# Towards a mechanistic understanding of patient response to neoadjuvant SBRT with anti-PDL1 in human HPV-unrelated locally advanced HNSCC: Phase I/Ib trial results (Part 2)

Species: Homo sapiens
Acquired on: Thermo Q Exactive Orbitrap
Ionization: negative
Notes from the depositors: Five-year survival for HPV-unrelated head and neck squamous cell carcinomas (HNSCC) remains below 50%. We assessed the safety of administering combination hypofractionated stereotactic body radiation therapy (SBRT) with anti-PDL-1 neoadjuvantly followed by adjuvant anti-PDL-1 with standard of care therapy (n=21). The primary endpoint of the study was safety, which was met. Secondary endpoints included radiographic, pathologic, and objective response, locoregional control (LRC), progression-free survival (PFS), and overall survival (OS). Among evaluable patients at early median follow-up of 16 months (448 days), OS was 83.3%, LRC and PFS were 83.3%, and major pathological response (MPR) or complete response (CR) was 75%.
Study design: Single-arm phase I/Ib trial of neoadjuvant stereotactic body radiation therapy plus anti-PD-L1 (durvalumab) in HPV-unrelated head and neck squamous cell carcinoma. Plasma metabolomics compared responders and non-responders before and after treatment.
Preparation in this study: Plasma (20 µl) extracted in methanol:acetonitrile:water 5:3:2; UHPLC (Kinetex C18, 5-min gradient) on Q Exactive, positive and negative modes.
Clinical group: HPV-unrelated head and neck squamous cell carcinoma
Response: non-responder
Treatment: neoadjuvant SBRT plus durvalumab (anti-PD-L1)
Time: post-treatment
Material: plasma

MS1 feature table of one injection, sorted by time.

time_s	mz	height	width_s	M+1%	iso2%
115	792.532	9.5e3	11	-	-
115	852.574	8.7e3	3	-	-
115	858.677	8.1e3	3	-	-
115	855.658	7.8e3	3	-	-
115	119.946	7.6e3	4	-	-
115	152.082	7.3e3	4	-	-
115	595.289	1.3e5	2	-	-
115	150.001	1.1e5	2	-	-
115	219.105	9.7e4	2	-	-
115	365.164	7.8e4	12	18	-
115	556.325	5.6e4	2	-	-
115	570.341	4.2e4	2	-	-
115	211.133	3.2e4	3	-	-
115	95.950	2.8e4	2	-	-
115	163.075	2.7e4	4	-	-
115	357.123	2.7e4	8	-	-
115	221.103	2.4e4	5	-	-
115	241.180	2.1e4	2	-	-
115	411.169	1.8e4	13	-	-
115	125.096	1.1e4	4	-	-
115	248.080	9.8e3	5	-	-
115	169.051	9.7e3	5	-	-
115	814.560	9.1e3	9	-	-
115	79.954	8.4e3	2	-	-
115	403.252	6.0e3	3	-	-
116	333.207	8.9e4	2	-	-
116	239.067	4.9e4	2	-	-
116	275.169	2.8e4	2	-	-
116	864.575	6.0e3	3	-	-
117	256.192	4.5e4	2	-	-
117	841.579	1.5e4	12	-	-
117	255.160	1.4e5	2	16	-
117	313.165	4.8e4	2	-	-
117	290.197	4.7e4	2	-	-
117	621.304	4.2e4	2	-	-
117	129.091	1.6e5	3	7	-
117	305.215	1.1e5	2	17	-
117	597.304	9.3e4	2	-	-
117	141.091	5.1e4	2	-	-
117	152.034	3.3e4	2	-	-
117	457.236	2.7e4	2	-	-
117	272.187	2.4e4	1	-	-
117	223.133	1.8e4	3	-	-
117	306.200	1.1e4	10	-	-
117	183.010	1.1e4	3	-	-
117	443.242	1.1e4	10	-	-
117	287.223	1.0e4	3	-	-
117	217.144	8.8e3	2	-	-
117	446.170	7.7e3	4	-	-
118	184.052	1.2e5	2	-	-
118	202.063	1.1e5	2	-	-
118	480.309	8.6e4	6	26	-
118	215.165	8.1e4	2	-	-
118	391.194	6.0e4	2	-	-
118	433.236	5.9e4	2	18	-
118	297.074	5.6e4	2	-	-
118	141.070	5.1e4	2	-	-
118	157.065	4.5e4	2	-	-
118	559.382	4.4e4	2	-	-
118	199.076	3.8e4	2	-	-
118	341.174	1.2e4	11	-	-
118	612.261	1.2e4	3	-	-
118	443.195	9.4e3	9	-	-
118	613.265	8.2e3	2	-	-
118	530.302	1.5e5	4	23	29
118	421.226	6.9e4	2	-	-
118	557.320	3.7e4	5	24	-
118	112.987	3.0e4	4	-	-
118	327.217	1.5e4	5	-	-
119	165.091	9.9e4	2	11	-
119	199.133	9.3e4	6	12	-
119	441.252	6.4e4	2	-	-
119	307.195	4.3e4	2	-	-
119	608.317	1.3e4	3	-	-
120	411.242	1.2e5	2	-	-
120	270.207	7.4e4	2	-	-
120	455.268	6.6e4	2	-	-
120	283.191	4.8e4	7	15	-
120	177.091	2.6e4	2	-	-
120	285.207	1.5e4	6	-	-
120	311.186	1.1e4	2	-	-
120	383.175	8.8e3	10	-	-
120	409.236	7.9e3	2	-	-
120	214.152	7.6e3	5	-	-
120	687.541	4.8e3	3	-	-
120	257.176	9.5e4	3	13	-
120	401.302	6.6e4	2	-	-
120	387.286	6.5e4	2	-	-
120	237.149	8.3e3	6	-	-
120	810.528	8.0e3	6	-	-
121	469.283	2.1e4	2	-	-
121	719.535	6.7e3	10	-	-
121	556.318	2.4e4	3	-	-
121	831.595	1.9e4	14	-	-
121	391.287	1.4e4	3	-	-
121	852.575	9.9e3	5	-	-
121	343.213	9.8e3	2	-	-
121	583.336	8.7e3	3	-	-
121	794.548	5.6e3	5	-	-
122	828.576	3.8e4	14	50	-
